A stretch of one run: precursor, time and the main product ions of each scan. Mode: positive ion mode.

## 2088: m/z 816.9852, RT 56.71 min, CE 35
218.9802,4.6;
219.9793,6.8;
343.9428,4.2;
345.9397,5.9;
437.9528,10.8;
437.9593,64.4;
438.9625,9.9;
439.9566,100.0;
440.9601,14.3;
441.9543,27.3;
455.9698,7.8;
457.9671,12.8;
531.9662,3.9;
531.9756,16.7;
533.9636,5.2;
533.9730,29.6;
534.9760,4.6;
535.9705,8.4;
617.0642,9.1;
619.0618,14.6;
720.9690,7.0;
722.9665,5.8

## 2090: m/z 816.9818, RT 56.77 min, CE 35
218.9805,3.7;
219.9765,3.3;
219.9789,7.0;
345.9403,3.6;
437.9539,10.1;
437.9604,57.1;
438.9637,10.2;
439.9576,100.0;
440.9612,14.1;
441.9497,5.3;
441.9555,22.4;
455.9709,7.5;
457.9682,15.8;
531.9770,12.3;
533.9653,4.9;
533.9746,24.9;
534.9778,3.3;
535.9719,6.8;
617.0661,7.7;
619.0638,14.3;
720.9722,8.3;
722.9692,4.9

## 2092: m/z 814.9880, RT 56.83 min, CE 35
218.9782,3.8;
218.9801,7.4;
219.9786,4.1;
343.9431,6.9;
437.9536,17.4;
437.9600,100.0;
438.9633,14.9;
439.9572,60.2;
440.9603,6.7;
455.9636,3.0;
455.9705,13.5;
457.9680,6.9;
531.9669,4.6;
531.9765,21.3;
532.9797,4.6;
533.9738,11.4;
617.0658,12.3;
619.0631,7.8;
720.9705,5.8

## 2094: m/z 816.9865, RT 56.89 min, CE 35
218.9803,4.1;
219.9788,7.3;
343.9437,3.5;
345.9410,3.5;
437.9539,10.6;
437.9604,58.0;
438.9636,9.5;
439.9524,19.7;
439.9577,100.0;
440.9614,11.8;
441.9554,24.9;
455.9708,7.5;
457.9684,14.0;
531.9771,14.0;
533.9650,5.0;
533.9748,22.7;
534.9781,5.6;
535.9720,7.1;
617.0665,7.0;
619.0635,14.2;
720.9721,7.2;
722.9690,5.7

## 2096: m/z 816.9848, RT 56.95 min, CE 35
218.9807,3.9;
219.9787,6.5;
345.9409,4.0;
437.9539,8.9;
437.9604,53.9;
438.9638,8.1;
439.9512,19.1;
439.9577,100.0;
440.9612,10.2;
441.9553,21.4;
442.9588,3.9;
455.9709,8.8;
457.9683,9.7;
531.9770,12.0;
533.9652,4.0;
533.9745,23.4;
534.9780,4.6;
535.9719,7.8;
617.0665,6.7;
619.0634,10.7;
720.9718,5.3;
722.9698,4.5

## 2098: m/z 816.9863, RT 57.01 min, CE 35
218.9799,3.9;
219.9786,7.6;
345.9396,3.9;
437.9529,8.4;
437.9592,50.8;
438.9626,9.0;
439.9565,100.0;
440.9599,11.5;
441.9484,4.5;
441.9543,22.9;
455.9696,6.4;
457.9670,11.6;
531.9753,12.5;
533.9634,4.4;
533.9729,21.2;
534.9767,3.4;
535.9703,5.9;
617.0641,7.4;
619.0616,13.8;
620.0646,3.3;
720.9693,5.4;
722.9667,5.0

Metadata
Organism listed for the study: Lotus japonicus
Acquired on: LTQ-FT (Thermo Fisher Scientific)
This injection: ecotype: MG-20; tissue: flower; organism: Lotus japonicus
Project: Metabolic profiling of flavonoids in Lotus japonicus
